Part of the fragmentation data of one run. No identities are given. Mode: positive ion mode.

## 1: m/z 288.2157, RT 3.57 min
288.2151 100
85.0299 33
229.1452 9
144.9921 8
209.0027 8
140.0404 7
286.1580 6
229.1138 5
144.1003 5
216.1009 5
225.0257 5
228.9596 5
265.0234 5
269.1397 4
135.0856 4
234.0567 4
246.9405 4
267.1104 4
153.0156 4
180.9852 4
242.1368 3

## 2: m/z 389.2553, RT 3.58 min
389.2522 100
256.0958 13
295.9028 10
370.0141 9
238.1133 7
167.0464 7
199.0690 7
257.1026 7
141.9938 7
206.9291 7
118.0040 7
160.0748 7
121.1015 6
266.1035 6
198.0864 6
180.0897 6
280.1048 6
329.6694 6
175.0300 6
292.8971 5
298.1087 5
247.9286 5
385.6723 5
387.2307 5
133.9581 5
349.0132 5
351.0077 5
189.0901 5

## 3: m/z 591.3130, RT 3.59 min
343.1637 100
591.3155 48
344.1643 19
500.2408 17
589.3169 17
522.6539 15
491.5427 12
211.1140 12
471.0297 11
437.1514 10
466.2411 10
531.0306 10
115.0874 8
220.9395 8
307.2046 8
332.7260 8
479.9939 8
538.1645 8
163.0313 8
279.9723 8
345.1635 8
524.5211 8
162.0570 8
231.0018 8
348.2104 8
383.0501 8
581.9655 8
231.1319 8

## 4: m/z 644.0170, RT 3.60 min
644.0076 100
641.0062 13
495.4377 8
477.2299 7
303.1315 6
390.0529 6
602.9288 6
605.4910 6
641.4948 6
366.0734 6
101.1127 5
640.0229 5
593.3224 5
205.1624 5
269.9691 5
435.9665 4
542.0609 4
548.9451 4
320.0710 4
397.3087 4
614.1207 4
230.0335 4
336.9471 4
338.1050 4
424.4579 4
494.2998 4
285.9498 4
201.1205 4

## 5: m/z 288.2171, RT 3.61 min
288.2151 100
85.0289 53
229.1414 21
233.1251 8
127.1074 8
258.9155 7
144.0819 6
223.0981 5
145.1054 5
202.0859 5
120.9943 4
265.0813 4
213.1517 4
120.0823 4
134.9455 4
201.0410 4
135.0443 4
225.1684 4
247.1275 4
85.1031 3
213.0572 3
113.0585 3
152.9479 3
180.9835 3
192.1401 3
241.0526 3
179.0024 3
177.0028 3

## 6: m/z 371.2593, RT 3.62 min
353.2503 100
371.2542 55
247.9312 29
354.2533 26
348.0028 19
335.2319 16
369.2976 15
358.0045 15
319.9932 15
355.2574 14
299.1902 14
185.1309 13
369.2143 13
350.0036 13
267.9524 12
323.0993 12
338.0032 12
348.1826 12
353.1964 12
288.1673 12
325.1088 12
347.1893 12
86.1000 11
292.7626 11
348.9383 11
123.1162 11
349.0038 11
359.0030 11

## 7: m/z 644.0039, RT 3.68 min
644.0131 100
641.0054 22
602.0199 12
635.5023 12
640.6574 11
595.6682 11
207.0646 10
120.0828 10
547.6784 10
320.1887 10
641.3295 10
535.0408 9
477.9857 9
583.0258 9
112.9230 9
249.0837 9
510.3036 9
167.0845 9
231.1444 8
237.1374 8
539.0291 8
599.4128 8
510.6693 8
609.5593 8
637.9613 8
110.0601 8
295.0474 8
459.9974 8

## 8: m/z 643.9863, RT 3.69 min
641.5157 100
451.0079 75
155.1147 54
602.0206 54
135.1182 50
373.9681 50
582.0104 50
458.4047 49
641.9763 49
478.2069 43
518.4228 43
566.2007 43
146.0615 42
284.9354 42
305.1243 42
337.0963 42
572.6300 42
641.1017 40
502.2527 39
625.0804 39
641.3513 38
611.8577 36
409.0276 35
453.2090 35
510.1087 35
295.1581 33
312.1793 33
641.0007 33

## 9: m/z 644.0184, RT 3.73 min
644.0108 100
641.0055 21
602.0305 10
501.0395 8
297.1059 8
231.9179 8
505.1842 8
523.2775 7
545.8550 7
584.1900 7
287.9459 7
433.9589 7
213.9948 7
412.1031 7
455.9926 6
167.0205 6
177.0129 6
254.9300 6
255.1224 6
640.9465 6
237.1364 6
477.9825 6
536.1791 6
570.8918 6
208.0802 6
547.2459 6
182.0804 6
418.1766 5

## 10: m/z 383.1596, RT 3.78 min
383.1614 100
324.1155 24
310.1270 17
174.9852 14
135.0540 11
173.8106 11
331.0273 10
353.2130 10
381.0605 10
96.0669 9
179.9745 9
338.1238 9
247.9350 9
350.9596 9
265.0985 9
303.0449 8
169.0188 8
317.0807 8
340.0008 8
316.8873 7
355.0870 7
180.8843 7
356.9648 7
298.0609 7
349.2259 7
380.1762 7
163.1137 6
245.9339 6

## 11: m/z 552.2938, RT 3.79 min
552.2933 100
184.0726 85
104.1088 25
258.1156 14
549.2667 12
402.0648 11
505.9198 11
201.1657 11
179.1096 10
432.2652 10
503.1419 10
233.0826 10
211.1129 9
231.9278 9
465.0189 9
130.0641 9
359.2086 9
393.2447 9
449.4255 9
535.2931 9
105.1000 8
349.0180 8
432.1501 8
268.2251 8
417.5032 8
529.0029 8
549.7715 8
159.1167 7

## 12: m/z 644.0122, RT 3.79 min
644.0164 100
602.0301 34
641.0080 29
371.6733 12
397.3143 12
201.0566 11
622.0364 11
502.0010 10
628.3502 10
642.0190 10
163.0444 9
632.6119 9
435.9937 9
571.3248 9
149.0635 9
324.6680 9
606.2852 8
302.1165 8
529.0331 7
625.2047 7
213.1033 7
236.9337 7
334.1748 7
423.1037 7
476.0929 7
262.1885 7
451.1097 7
458.1954 7

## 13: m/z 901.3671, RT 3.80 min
901.3646 100
899.3496 10
595.2012 9
487.1775 7
162.0514 7
177.0528 7
886.3334 6
175.0416 5
597.2184 5
898.3401 5
323.9078 4
470.7656 4
591.2379 4
719.6917 4
559.8010 4
879.3645 4
168.0671 4
285.2304 4
562.0892 4
414.1778 3
711.7201 3
471.0643 3
670.3546 3
883.6603 3
885.3165 3
898.0503 3
283.0459 3
488.1822 3

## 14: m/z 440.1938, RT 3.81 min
177.0558 100
145.0281 28
178.0583 18
263.0709 12
323.0892 7
270.9959 6
431.6652 6
332.7439 6
167.0284 5
417.8587 5
221.0532 5
296.8797 5
264.0708 5
365.1237 4
422.1640 4
220.0578 4
117.0368 4
146.0310 4
369.0892 4

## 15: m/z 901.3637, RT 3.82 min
901.3593 100
895.7540 12
435.8842 11
666.2672 10
622.0444 9
177.0582 8
347.9982 8
453.0669 8
464.3559 8
886.3312 8
868.9298 8
407.9845 8
453.9131 8
794.3636 8
162.0495 7
402.9561 7
680.2266 7
771.4064 7
772.1706 7
349.7717 7
603.2360 7
670.0301 7
147.1109 7
256.0974 7
413.3872 7
500.1559 7
511.5342 7
570.4955 7

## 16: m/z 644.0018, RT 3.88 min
640.9960 100
602.0167 34
256.0930 32
603.0287 32
641.4893 32
257.0126 31
269.1998 30
188.1002 29
337.2438 28
522.1813 27
311.1479 26
347.1530 26
528.3322 26
591.6235 26
298.9955 25
138.0677 25
443.0021 25
324.9640 24
497.3213 24
326.4021 22
617.9592 22
189.1708 21
202.9783 21
203.1276 21
221.0574 21
369.1851 21
209.9497 20
305.0092 20

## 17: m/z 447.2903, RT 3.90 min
447.2871 100
224.0525 12
319.1230 11
358.3005 11
177.0565 10
185.1319 10
390.4478 10
178.9965 8
216.9968 8
297.0263 8
340.9034 8
443.2757 8
215.0186 7
324.1856 7
370.0461 7
295.2310 7
350.1119 7
381.0237 7
134.0387 7
165.0871 7
229.0752 7
243.1412 7
231.1569 6
324.0925 6
113.1530 6
177.0087 6
269.1022 6
289.9341 6

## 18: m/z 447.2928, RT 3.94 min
447.2898 100
272.8879 15
320.2061 13
362.0459 12
85.0329 12
437.7099 11
403.1150 11
131.0024 11
193.1174 11
260.1514 10
399.9760 10
107.0555 10
135.1225 10
215.1241 10
437.0994 10
277.1767 9
279.3273 9
284.8911 9
395.0683 9
99.9884 9
209.1114 9
330.2050 9
434.9790 9
175.1115 9
432.9775 9
160.9922 8
324.0941 8
333.9466 8

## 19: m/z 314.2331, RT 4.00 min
149.0594 100
314.2309 94
85.0273 18
279.2344 13
150.0573 9
105.0342 8
197.0822 8
278.2606 8
97.0461 7
274.0457 7
218.0783 7
263.0813 6
255.1333 6
312.1774 6
260.0399 5
279.1748 5
166.9592 5
195.0029 5
298.2153 5
300.9534 5
276.1393 5
215.0106 5
272.0238 5
295.1665 5
254.1469 5
287.9181 5
297.0553 5
300.0768 5

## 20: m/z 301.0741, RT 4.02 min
258.0502 100
286.0470 78
286.0164 29
229.0498 29
249.0602 28
116.0329 22
197.9559 22
89.0658 22
97.0676 22
207.8775 21
170.0418 20
177.0534 20
256.8799 17
162.9884 16
201.0553 16
250.9966 15
179.0009 14
273.1406 13
238.9340 12

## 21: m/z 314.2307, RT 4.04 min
314.2316 100
149.0595 83
85.0289 39
255.1596 10
302.0418 7
105.0340 7
268.9700 6
274.9023 6
284.0639 6
242.0803 5
312.2169 5
244.0762 5
277.1367 5
311.0369 5
148.0522 5
292.9401 5
191.0905 4
312.1182 4
256.1595 4
269.0938 4
145.1057 4
192.9029 4
263.0141 4
146.0275 4
263.0780 4
251.0602 4
195.9602 4
257.1487 4

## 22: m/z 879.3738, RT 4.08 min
879.3829 100
177.0546 71
265.1490 27
351.0864 21
325.0957 18
589.2547 18
326.1119 17
439.1899 15
291.1291 13
741.2601 13
201.0484 10
352.0904 10
293.0767 10
547.4745 9
597.2682 9
871.7767 9
876.9836 9
357.2761 9
794.3928 9
334.1068 8
427.9496 8
796.3327 8
564.3302 7
696.9775 7
704.3084 7
796.2546 7
865.2749 7
148.0490 7

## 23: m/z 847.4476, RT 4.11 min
847.4415 100
317.0833 78
318.0817 13
842.0503 13
119.0808 12
136.0577 12
766.5375 11
816.8956 10
553.3648 10
440.1826 9
553.2967 9
807.0695 9
450.9119 9
563.1934 9
122.0706 8
704.1679 8
845.3687 8
208.0654 8
257.1256 8
532.2342 8
655.0724 8
146.1049 8
692.7758 7
736.5103 7
369.0471 7
447.2381 7
659.7350 7
704.3318 7

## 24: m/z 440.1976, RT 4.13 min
177.0550 100
178.0575 27
145.0279 24
308.0694 18
351.0681 11
201.0598 10
265.0859 10
149.0602 9
352.0901 8
339.2193 6
146.0353 6
292.0612 6
134.0285 6
293.0417 6
219.0776 5
359.2415 5
244.0914 5
191.9786 5
251.1401 5
259.9602 5
314.2152 5
167.0880 5
240.9587 5
396.6543 5
131.0498 5
231.0823 5
237.0017 5
242.8913 5

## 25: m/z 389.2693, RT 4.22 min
353.2458 100
389.2668 65
371.2576 62
335.2404 32
245.1539 20
354.2548 17
271.1674 16
317.2260 15
243.1406 15
311.1983 13
372.2668 13
195.1391 10
133.1056 10
147.1176 9
235.1516 9
183.1144 8
239.1788 8
223.1545 7
225.1294 7
247.1595 7
166.0778 6
171.1115 6
175.1127 6
123.0795 6
219.0163 6
257.1899 6
187.1118 6
246.1606 6

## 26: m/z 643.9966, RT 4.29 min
641.0055 100
227.1089 73
602.0126 63
173.0895 58
597.9791 58
255.1159 51
374.9822 51
630.6822 51
418.1717 49
146.0948 48
147.0482 48
254.1312 48
269.2296 48
433.1158 48
523.5146 48
640.7377 48
148.0064 46
231.1377 46
385.9872 46
102.0511 45
473.0638 45
477.1507 45
519.9995 45
163.1498 43
578.9998 43
99.0689 42
102.0668 42
422.3115 42

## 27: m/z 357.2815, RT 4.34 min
357.2792 100
163.1444 13
193.1229 13
201.1692 13
181.1148 13
355.2790 13
109.0962 13
203.1831 11
247.2902 11
275.1995 10
163.0806 10
161.1322 10
195.1395 8
169.1004 8
178.0179 8
241.1884 7
189.1591 7
159.1258 7
206.9249 6
278.8769 6
350.1660 6
173.1328 6
287.9149 6
295.0746 6
120.0909 6
145.0997 6
244.2122 6
157.1022 5

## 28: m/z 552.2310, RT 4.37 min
529.2151 100
413.2412 38
530.2158 28
511.2027 26
493.1938 24
431.2530 24
494.1968 17
395.2220 13
512.2057 11
513.2549 9
485.0630 9
432.2532 8
449.2581 8
531.2061 8
434.2801 7
494.2817 7
193.0518 7
163.1461 6
490.6716 6
285.1378 6
93.0536 6
254.1442 6
457.3073 6
207.1206 6
311.1521 6
124.0829 6
183.0018 6
289.1250 6

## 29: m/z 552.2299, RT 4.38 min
529.2138 100
511.2065 81
413.2374 70
431.2470 44
530.2166 38
414.2395 35
395.2265 27
493.1891 25
531.2067 22
396.2320 15
303.1306 15
335.0508 13
512.2114 11
215.1741 10
177.1321 9
235.1107 9
415.2568 9
357.2737 9
323.0630 8
356.1618 8
133.0989 8
361.0588 8
434.2415 8
495.1903 8
249.0792 7
255.0918 7
423.2467 7
549.3651 7

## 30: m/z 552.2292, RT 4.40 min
529.2140 100
413.2370 43
511.2037 36
530.2115 27
493.1919 23
395.2256 19
531.2159 14
431.2509 10
414.2383 10
512.2097 8
163.1494 6
433.2594 6
529.1619 6
532.2122 5
547.2192 5
396.2252 5
207.0781 5
432.2545 5
449.2562 5
227.1756 5
287.1438 4

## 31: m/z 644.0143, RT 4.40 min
644.0146 100
603.0129 14
142.9398 11
511.1991 11
325.1288 10
177.0569 9
530.2151 8
466.1566 8
86.0996 8
244.9753 8
413.2238 8
222.1240 7
606.0658 7
606.6448 7
641.9941 7
333.0162 7
529.2289 7
208.1315 7
371.8885 7
449.2750 7
547.3266 7
560.9363 7
113.0624 7
129.0993 7
324.0980 7
567.7272 7
586.9931 7
401.1614 6

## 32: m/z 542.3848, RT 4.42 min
542.3857 100
444.4220 84
445.4319 21
149.1335 12
121.1040 11
175.1449 11
256.9669 10
215.1758 10
352.1252 9
247.0777 9
301.0665 9
446.4290 8
516.3244 8
313.1190 8
467.0871 8
278.1795 8
363.1741 8
385.1949 8
76.0413 7
140.9942 7
524.3303 7
501.1498 7
370.3040 7
375.6610 7
423.0808 7
441.9873 7
499.2160 7
203.1783 6

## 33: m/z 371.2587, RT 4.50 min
371.2563 100
355.2646 38
353.2462 37
358.0111 18
348.9998 16
147.1190 13
211.1438 12
247.9380 11
135.1199 10
339.0049 10
356.2592 9
133.1128 9
145.0992 9
297.9962 8
265.1917 8
300.1553 8
359.0203 8
279.1429 8
236.9661 8
335.2407 7
341.0006 7
151.1133 7
174.1056 7
230.1684 7
337.2252 7
338.7224 7
100.9757 6
208.9238 6

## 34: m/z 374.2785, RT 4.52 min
355.2634 100
356.2667 25
239.1785 10
374.2755 9
213.1626 9
245.1526 9
159.1165 8
254.2041 7
337.2549 6
185.1315 6
145.1030 6
199.1454 5
133.1017 5
171.1159 5
247.1698 5
227.1807 4
147.1186 4

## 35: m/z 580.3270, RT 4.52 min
580.3232 100
184.0749 57
104.1075 34
355.2575 29
181.1048 19
245.1063 14
534.2920 12
484.5913 11
473.1157 10
223.0601 10
465.2537 10
412.2279 10
86.0980 9
204.9321 9
554.2338 9
321.1231 9
353.0785 9
410.2012 9
432.2843 9
438.2236 9
534.8361 9
258.1096 8
293.2215 8
105.1103 8
185.0731 8
370.6768 8
378.2009 8
577.3197 8

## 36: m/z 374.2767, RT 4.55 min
355.2631 100
356.2662 27
374.2786 10
239.1788 9
245.1526 8
254.2019 7
159.1163 7
145.0999 6
227.1785 5
213.1633 4
337.2524 4
157.1016 4
357.2724 4
199.1485 4

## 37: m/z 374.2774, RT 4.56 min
355.2624 100
356.2651 30
145.1010 9
245.1535 9
239.1783 7
374.2776 6
254.2018 6
337.2524 6
159.1160 5
357.2736 5
213.1629 5
199.1477 4

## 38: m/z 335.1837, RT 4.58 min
335.1811 100
81.0747 10
333.1291 8
167.0742 7
329.1172 7
145.0759 6
185.1064 6
155.0315 6
331.9742 6
258.0839 5
137.0583 5
247.0467 5
282.0574 5
149.0628 5
333.1783 5
317.1724 5
149.0096 5
244.9350 5
289.8713 5
210.1402 4
157.0857 4
225.9528 4

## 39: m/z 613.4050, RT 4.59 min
383.3312 100
401.3370 32
384.3361 22
559.3637 16
215.1746 14
355.3348 13
125.0971 11
175.1484 10
402.3291 10
201.1635 9
335.1948 9
185.1367 9
314.0583 9
189.1661 8
127.1098 8
403.3615 8
591.2979 8
117.0720 7
365.3282 7
393.9104 7
529.2036 7
555.2700 7
510.0216 7
233.1866 7
135.1199 7
149.9809 7
179.1787 7
431.2697 7

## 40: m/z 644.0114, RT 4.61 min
644.0128 100
641.0069 15
117.9961 12
178.0615 11
177.0571 9
641.5269 9
440.8267 8
471.3256 8
173.0897 7
195.0271 7
353.9578 7
117.0916 7
322.1752 7
383.3171 7
579.0378 7
602.0061 7
468.2220 6
86.0996 6
534.2520 6
604.8207 6
625.0646 6
215.1385 6
538.2657 6
509.0850 6
536.9785 6
640.9031 6
289.0666 6
317.9896 6

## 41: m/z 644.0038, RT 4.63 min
644.0099 100
573.2924 14
622.0284 12
491.1550 10
84.0805 9
621.8588 9
193.0862 9
398.1405 9
295.1022 8
626.0046 8
289.9594 8
500.0046 8
387.1920 8
602.0135 7
246.9101 7
349.1221 7
567.0729 7
574.4081 7
605.0660 7
641.2724 7
115.0723 6
373.1773 6
641.3233 6
167.9377 6
382.2244 6
514.6608 6
587.9826 6
641.7861 6

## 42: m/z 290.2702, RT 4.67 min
290.2709 100
255.9822 12
228.2289 11
133.0688 10
107.0821 9
246.1510 9
275.9270 8
282.8367 8
271.7313 8
79.0546 7
253.9441 7
243.2471 6
247.2062 6
111.1193 6
229.1568 6
168.0223 5
250.9270 5
288.2577 5

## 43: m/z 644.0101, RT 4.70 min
644.0122 100
145.1023 16
556.6998 15
291.1137 13
600.9614 12
602.0168 11
188.1567 11
288.9847 10
425.2504 10
247.9301 10
454.2356 10
248.9613 9
356.2899 9
149.0956 9
190.9736 9
539.7674 9
99.0821 9
165.0634 9
408.1316 9
428.0731 9
527.0200 9
561.0167 8
216.0585 8
218.1856 8
281.1571 8
334.0567 8
429.0873 8
584.8682 8

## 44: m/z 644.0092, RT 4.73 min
644.0162 100
602.0174 13
552.0453 8
640.9851 8
632.1359 8
641.0599 8
573.2782 7
620.0494 7
167.9998 7
304.8688 7
582.0088 6
99.0807 6
455.2162 6
168.1092 6
351.8843 6
531.9026 6
160.9748 6
350.1287 6
503.8169 6
638.8752 6
248.0883 5
488.2617 5
554.5391 5
149.0614 5
177.1126 5
549.2028 5
565.2897 5
136.9196 5

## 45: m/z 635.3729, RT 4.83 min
635.3734 100
459.3534 25
423.2023 12
461.3629 11
359.0195 10
330.1589 9
629.2657 8
229.1573 8
460.3489 8
159.0913 8
519.1891 8
199.0186 8
256.0615 7
285.1576 7
383.0377 7
513.4969 7
517.1183 7
445.7391 7
222.8671 7
568.9343 7
615.2298 7
633.1168 7
229.9397 7
337.1104 7
534.0869 7
547.1158 7
512.5169 6
632.7103 6

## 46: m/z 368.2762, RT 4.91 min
368.2809 100
85.0278 17
323.8987 16
366.1443 15
231.1415 14
214.9984 11
157.0492 11
340.0017 11
121.1170 10
161.1355 10
338.4030 10
347.1835 10
263.2554 9
111.1218 8
251.9288 8
257.2283 8
282.9988 8
177.0247 8
199.0649 8
199.9614 8
282.0026 8
261.2145 7
313.0965 7
137.1289 7
181.0539 7
215.0592 7
233.0920 7
247.8932 7

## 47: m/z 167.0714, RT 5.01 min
84.9599 100
125.9872 32
143.9989 22
121.0246 14
95.0510 12
137.0230 12
102.9619 11
125.0727 11
149.0603 10
145.9983 9
112.9644 6
162.0022 6
106.0324 6
124.0845 6
149.0122 6

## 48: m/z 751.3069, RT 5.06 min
437.1942 100
438.2002 29
184.0751 12
124.9985 8
385.9368 5
564.2257 5
263.7974 5
452.9985 5
749.1703 5
514.2615 5
587.8145 5
725.3354 4
145.0277 4
335.1902 4
497.2933 4
616.3304 4
444.9925 4
473.9893 4

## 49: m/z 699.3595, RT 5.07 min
699.3580 100
537.3063 20
644.0278 9
538.3030 6
696.3605 5
358.1647 4
652.9625 4
437.1952 4
622.0383 3
208.9834 3
679.0518 3
479.0580 3
365.1053 3
187.1849 3
311.1816 3
504.0186 3
142.9364 3
332.9475 3
463.0602 3
655.0092 3
696.3020 3
258.9811 2
290.9438 2
507.0818 2
609.2222 2
277.1370 2
580.9811 2
155.0037 2

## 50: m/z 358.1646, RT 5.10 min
358.1639 100
156.0368 16
277.1443 6
228.0587 6
131.0040 5
191.0370 4
237.0626 4
147.0296 4
219.0222 4
85.0279 4
149.0122 3
195.0193 3
159.0018 3
312.1415 3
125.0186 3
191.0195 3
293.0542 3
317.1751 3
177.0060 2
81.0710 2
243.0132 2
271.0016 2
189.0079 2
278.1340 2
335.1910 2
170.9958 2
135.1162 2
97.0286 2

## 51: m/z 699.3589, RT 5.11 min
699.3542 100
537.3020 9
644.0057 7
629.1022 4
286.7612 4
362.1641 4
387.0840 4
603.2751 4
294.8683 3
374.2400 3
365.1166 3
358.6689 3
508.9294 3
168.1018 3
336.0123 3
615.7065 3
115.0421 3
245.0641 3
389.0911 3
607.3033 3
696.3513 3
133.0966 2
332.9782 2
358.1603 2
446.1644 2
679.1418 2
666.9996 2
118.0012 2

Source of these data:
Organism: Homo sapiens
MS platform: impact
Study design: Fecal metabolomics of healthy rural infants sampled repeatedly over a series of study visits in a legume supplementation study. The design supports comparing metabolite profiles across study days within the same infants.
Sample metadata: extract: ethanol-water (9:1); time: day 12; clinical group: healthy; material: feces; method: C18 reverse phase, ESI positive, Maxis Impact HD
Dataset: Malawi Legume Study
